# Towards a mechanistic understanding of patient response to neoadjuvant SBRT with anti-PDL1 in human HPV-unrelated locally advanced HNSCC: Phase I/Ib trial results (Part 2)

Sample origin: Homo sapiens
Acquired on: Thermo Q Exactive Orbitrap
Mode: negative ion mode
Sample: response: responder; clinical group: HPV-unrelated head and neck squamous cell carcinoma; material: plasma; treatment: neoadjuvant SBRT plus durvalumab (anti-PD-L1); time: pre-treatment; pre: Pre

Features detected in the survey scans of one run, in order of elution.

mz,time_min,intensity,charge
199.133,1.93,9.0e4,1
150.001,1.93,8.3e4,-
235.082,1.93,4.8e4,-
498.930,1.93,4.7e4,-
281.088,1.93,4.0e4,-
79.955,1.93,1.7e4,-
241.181,1.93,1.7e4,-
556.322,1.93,1.6e4,-
125.096,1.93,1.5e4,-
309.154,1.93,1.2e4,-
868.607,1.93,1.1e4,-
371.138,1.93,9.8e3,-
201.112,1.93,1.4e5,-
619.289,1.93,1.4e5,-
401.218,1.93,1.1e5,-
802.561,1.93,9.6e4,1
333.207,1.93,7.9e4,-
826.561,1.93,6.2e4,-
239.067,1.93,6.0e4,-
804.576,1.93,5.8e4,-
761.582,1.93,4.0e4,1
558.333,1.93,3.9e4,-
840.575,1.93,3.1e4,1
570.368,1.93,2.8e4,-
844.606,1.93,2.6e4,1
817.579,1.93,2.2e4,-
407.265,1.93,1.5e4,-
832.603,1.93,1.4e4,-
852.575,1.93,1.4e4,-
819.593,1.93,1.2e4,-
788.545,1.93,1.2e4,-
864.576,1.93,1.1e4,-
871.691,1.93,1.1e4,-
560.329,1.93,1.1e4,-
855.658,1.93,1.0e4,-
585.352,1.93,9.3e3,-
383.174,1.93,8.6e3,-
313.202,1.93,8.1e3,-
482.254,1.93,8.0e3,-
443.196,1.93,7.9e3,-
733.550,1.93,6.3e3,-
256.192,1.94,5.0e4,-
213.113,1.94,3.6e4,-
581.239,1.94,1.2e4,-
284.267,1.94,1.0e4,-
290.197,1.95,3.2e4,-
429.180,1.95,2.3e4,-
391.306,1.95,9.7e3,-
351.203,1.96,1.8e5,1
112.987,1.96,1.3e5,-
141.091,1.96,9.9e4,-
279.164,1.96,8.4e4,-
480.309,1.96,7.9e4,1
255.160,1.96,7.1e4,1
283.191,1.96,5.2e4,1
152.034,1.96,4.7e4,-
272.187,1.96,3.0e4,-
269.176,1.96,2.7e4,-
357.123,1.96,2.5e4,-
103.002,1.96,2.3e4,-
248.973,1.96,2.2e4,-
223.133,1.96,1.7e4,-
277.144,1.96,1.7e4,-
366.165,1.96,1.6e4,-
183.010,1.96,1.4e4,-
287.223,1.96,1.2e4,-
622.333,1.96,1.0e4,-
121.059,1.96,1.0e4,-
269.212,1.96,7.3e3,-
219.088,1.96,6.6e3,-
281.248,1.96,6.0e3,-
530.302,1.97,1.2e5,1
305.215,1.97,1.0e5,-
215.165,1.97,7.9e4,-
557.320,1.97,3.6e4,-
433.236,1.97,2.7e4,-
608.318,1.97,2.2e4,-
612.261,1.97,2.2e4,1
337.185,1.97,9.3e3,-
323.190,1.98,2.1e4,-
165.091,1.98,1.1e5,1
367.215,1.98,1.2e4,-
455.267,1.98,6.3e3,-
270.208,1.99,5.6e4,-
307.195,1.99,2.4e4,-
177.091,1.99,1.5e4,-
257.176,2.00,6.9e4,1
239.165,2.00,8.5e3,-
580.362,2.01,1.6e5,1
854.591,2.01,2.5e4,1
556.318,2.01,2.4e4,-
583.337,2.01,9.1e3,-
830.592,2.02,5.3e4,1
391.286,2.02,4.9e4,-
828.575,2.02,2.6e4,1
277.144,2.02,2.5e4,-
454.273,2.02,1.8e4,-
343.212,2.02,1.5e4,-
281.176,2.02,7.9e3,-
853.580,2.02,5.4e3,-
366.268,2.02,4.8e3,-
229.181,2.03,2.5e4,-
279.160,2.03,2.0e4,-
268.192,2.03,1.6e4,-
341.174,2.03,1.2e4,-
316.739,2.03,1.1e4,-
213.149,2.04,5.7e4,1
411.169,2.04,2.1e4,-
167.107,2.04,2.0e4,-
193.086,2.04,1.6e4,-
737.538,2.04,7.7e3,-
449.294,2.04,6.9e3,-
239.059,2.04,1.7e5,-
128.011,2.05,2.7e4,-
114.008,2.05,1.3e4,-
271.191,2.06,2.6e4,-
282.207,2.08,4.7e4,-
227.165,2.09,9.2e4,-
459.202,2.10,7.9e4,-
473.218,2.10,5.9e4,-
114.008,2.10,3.8e4,-
377.290,2.11,1.5e4,-
103.016,2.12,1.8e5,-
169.122,2.12,8.0e4,-
285.207,2.12,2.1e4,-
191.093,2.13,1.6e4,-
112.003,2.14,1.9e4,-
127.014,2.14,3.8e4,-
243.100,2.14,1.8e4,-
129.045,2.14,1.8e4,-
84.019,2.14,1.7e4,-
200.045,2.16,1.9e4,-
253.048,2.16,1.8e4,-
140.009,2.16,7.2e4,-
99.990,2.17,8.7e4,-
96.031,2.17,3.9e4,-
100.022,2.17,3.8e4,-
174.049,2.17,3.1e4,-
239.032,2.17,2.2e4,-
186.005,2.17,1.9e4,-
137.993,2.18,2.9e4,-
183.050,2.19,4.8e4,-
96.008,2.20,1.4e5,-
160.014,2.20,1.2e5,-
104.011,2.20,1.2e5,-
121.003,2.20,1.2e5,-
109.998,2.20,9.8e4,-
105.008,2.20,7.0e4,-
224.068,2.20,6.8e4,-
191.056,2.20,6.0e4,-
106.027,2.20,5.7e4,-
179.056,2.20,5.6e4,-
233.058,2.20,4.9e4,-
100.003,2.20,4.8e4,-
189.028,2.20,4.4e4,-
127.016,2.20,4.2e4,-
217.047,2.20,3.8e4,-
151.061,2.20,3.7e4,-
162.053,2.20,3.0e4,-
151.014,2.20,2.9e4,-
192.015,2.20,2.7e4,-
194.021,2.20,2.5e4,-
249.064,2.20,2.5e4,-
164.009,2.20,2.2e4,-
132.030,2.21,2.1e5,-
167.035,2.21,2.0e5,-
169.038,2.21,1.9e5,-
146.022,2.21,1.6e5,-
154.027,2.21,1.6e5,-
98.034,2.21,1.6e5,-
183.030,2.21,1.6e5,-
148.025,2.21,1.6e5,-
194.046,2.21,1.5e5,-
161.009,2.21,1.5e5,-
149.009,2.21,1.4e5,-
79.016,2.21,1.4e5,-
225.052,2.21,1.4e5,-
132.006,2.21,1.3e5,-
223.073,2.21,1.3e5,-
129.032,2.21,1.3e5,-
105.032,2.21,1.2e5,-
202.036,2.21,1.2e5,-
115.014,2.21,1.2e5,-
128.024,2.21,1.1e5,-
221.057,2.21,1.1e5,-
204.052,2.21,1.1e5,-
119.047,2.21,1.1e5,-
96.019,2.21,1.1e5,-
183.054,2.21,1.1e5,-
123.006,2.21,1.0e5,-
106.016,2.21,1.0e5,-
211.037,2.21,9.9e4,-
173.033,2.21,9.9e4,-
201.052,2.21,9.5e4,-
210.041,2.21,9.4e4,-
197.046,2.21,9.3e4,-
129.019,2.21,9.2e4,-
169.026,2.21,9.1e4,-
187.036,2.21,9.1e4,-
223.037,2.21,8.8e4,-
214.073,2.21,8.2e4,-
187.025,2.21,8.1e4,-
176.020,2.21,8.1e4,-
84.008,2.21,8.1e4,-
229.047,2.21,8.1e4,-
215.032,2.21,8.0e4,-
148.038,2.21,7.5e4,-
167.020,2.21,7.2e4,-
171.054,2.21,7.2e4,-
158.059,2.21,6.8e4,-
206.046,2.21,6.7e4,-
235.073,2.21,6.6e4,-
77.013,2.21,6.4e4,-
187.049,2.21,6.2e4,-
154.040,2.21,5.9e4,-
201.041,2.21,5.8e4,-
85.003,2.21,5.8e4,-
124.998,2.21,5.2e4,-
148.001,2.21,5.0e4,-
228.052,2.21,4.9e4,-
212.045,2.21,4.8e4,-
209.021,2.21,4.7e4,-
264.064,2.21,4.5e4,-
208.026,2.21,4.5e4,-
231.063,2.21,4.4e4,-
189.052,2.21,4.3e4,-
72.992,2.21,4.3e4,-
199.049,2.21,4.1e4,-
220.062,2.21,4.0e4,-
295.807,2.21,4.0e4,-
136.998,2.21,4.0e4,-
254.079,2.21,3.9e4,-
226.036,2.21,3.9e4,-
185.010,2.21,3.8e4,-
181.039,2.21,3.5e4,-
227.032,2.21,3.5e4,-
253.084,2.21,3.3e4,-
224.032,2.21,3.3e4,-
209.046,2.21,3.3e4,-
175.036,2.21,3.1e4,-
249.053,2.21,3.1e4,-
178.049,2.21,2.9e4,-
215.057,2.21,2.9e4,-
275.080,2.21,2.7e4,-
198.078,2.21,2.0e5,-
209.057,2.21,2.0e5,-
190.036,2.21,1.9e5,-
148.014,2.21,1.9e5,-
185.046,2.21,1.8e5,-
140.024,2.21,1.8e5,-
158.010,2.21,1.8e5,-
162.041,2.21,1.8e5,-
180.031,2.21,1.7e5,-
211.073,2.21,1.7e5,-
97.039,2.21,1.6e5,-
177.041,2.21,1.6e5,-
365.218,2.21,1.4e5,-
185.057,2.21,1.4e5,-
212.057,2.21,1.4e5,-
171.041,2.21,1.4e5,-
79.029,2.21,1.4e5,-
160.062,2.21,1.4e5,-
169.014,2.21,1.4e5,-
114.008,2.21,1.4e5,-
199.073,2.21,1.3e5,-
160.038,2.21,1.3e5,-
155.023,2.21,1.3e5,-
162.030,2.21,1.3e5,-
207.042,2.21,1.3e5,-
187.062,2.21,1.3e5,-
137.046,2.21,1.2e5,-
227.068,2.21,1.2e5,-
160.050,2.21,1.2e5,-
189.041,2.21,1.2e5,-
181.051,2.21,1.2e5,-
121.039,2.21,1.2e5,-
202.073,2.21,1.1e5,-
156.055,2.21,9.9e4,-
176.057,2.21,9.8e4,-
126.030,2.21,9.7e4,-
305.197,2.21,9.5e4,-
164.045,2.21,9.5e4,-
216.052,2.21,9.5e4,-
183.067,2.21,9.3e4,-
236.068,2.21,9.2e4,-
215.068,2.21,9.1e4,-
80.024,2.21,9.0e4,-
237.089,2.21,9.0e4,-
84.027,2.21,9.0e4,-
252.100,2.21,8.6e4,-
139.025,2.21,8.3e4,-
188.020,2.21,8.1e4,-
239.068,2.21,8.1e4,-
158.022,2.21,7.9e4,-
75.007,2.21,7.9e4,-
208.062,2.21,7.8e4,-
214.036,2.21,7.7e4,-
152.045,2.21,7.6e4,-
185.033,2.21,7.6e4,-
94.040,2.21,7.6e4,-
237.053,2.21,7.5e4,-
172.038,2.21,7.4e4,-
192.031,2.21,7.4e4,-
238.048,2.21,7.4e4,-
137.022,2.21,7.4e4,-
190.072,2.21,7.4e4,-
125.034,2.21,7.3e4,-
200.021,2.21,7.3e4,-
252.064,2.21,7.2e4,-
238.084,2.21,7.2e4,-
210.053,2.21,6.9e4,-
189.077,2.21,6.8e4,-
226.084,2.21,6.7e4,-
115.029,2.21,6.5e4,-
250.084,2.21,6.3e4,-
137.009,2.21,6.2e4,-
201.088,2.21,6.2e4,-
168.043,2.21,6.2e4,-
239.105,2.21,6.0e4,-
248.069,2.21,6.0e4,-
229.084,2.21,5.9e4,-
140.045,2.21,5.8e4,-
224.057,2.21,5.8e4,-
109.014,2.21,5.8e4,-
227.104,2.21,5.8e4,-
240.063,2.21,5.7e4,-
165.004,2.21,5.7e4,-
196.050,2.21,5.5e4,-
241.047,2.21,5.4e4,-
243.063,2.21,5.4e4,-
179.020,2.21,5.3e4,-
203.057,2.21,5.2e4,-
226.073,2.21,5.1e4,-
234.053,2.21,5.1e4,-
222.041,2.21,5.0e4,-
219.042,2.21,5.0e4,-
164.033,2.21,4.9e4,-
216.088,2.21,4.9e4,-
145.998,2.21,4.9e4,-
152.009,2.21,4.9e4,-
146.009,2.21,4.8e4,-
266.079,2.21,4.8e4,-
251.068,2.21,4.8e4,-
140.012,2.21,4.8e4,-
153.019,2.21,4.8e4,-
112.998,2.21,4.8e4,-
150.017,2.21,4.7e4,-
109.027,2.21,4.7e4,-
197.021,2.21,4.6e4,-
199.025,2.21,4.6e4,-
241.084,2.21,4.6e4,-
204.088,2.21,4.6e4,-
192.052,2.21,4.5e4,-
195.030,2.21,4.4e4,-
212.068,2.21,4.4e4,-
253.809,2.21,4.2e4,-
391.316,2.21,4.2e4,-
191.020,2.21,4.1e4,-
218.068,2.21,4.1e4,-
113.034,2.21,4.0e4,-
166.025,2.21,4.0e4,-
220.037,2.21,4.0e4,-
206.031,2.21,3.9e4,-
162.017,2.21,3.9e4,-
230.068,2.21,3.9e4,-
181.035,2.21,3.9e4,-
114.018,2.21,3.9e4,-
114.029,2.21,3.9e4,-
264.100,2.21,3.9e4,-
178.061,2.21,3.8e4,-
266.116,2.21,3.6e4,-
139.014,2.21,3.6e4,-
195.067,2.21,3.6e4,-
201.077,2.21,3.6e4,-
262.084,2.21,3.6e4,-
235.037,2.21,3.6e4,-
198.053,2.21,3.6e4,-
150.041,2.21,3.6e4,-
240.100,2.21,3.5e4,-
246.053,2.21,3.5e4,-
83.000,2.21,3.5e4,-
112.014,2.21,3.4e4,-
178.036,2.21,3.4e4,-
391.305,2.21,3.3e4,-
278.079,2.21,3.3e4,-
164.057,2.21,3.3e4,-
222.078,2.21,3.3e4,-
125.009,2.21,3.3e4,-
236.057,2.21,3.2e4,-
213.041,2.21,3.2e4,-
160.070,2.21,3.1e4,-
249.089,2.21,3.1e4,-
268.059,2.21,3.1e4,-
154.025,2.21,3.1e4,-
214.048,2.21,3.0e4,-
211.049,2.21,3.0e4,-
255.063,2.21,3.0e4,-
112.003,2.21,3.0e4,-
228.063,2.21,3.0e4,-
254.043,2.21,3.0e4,-
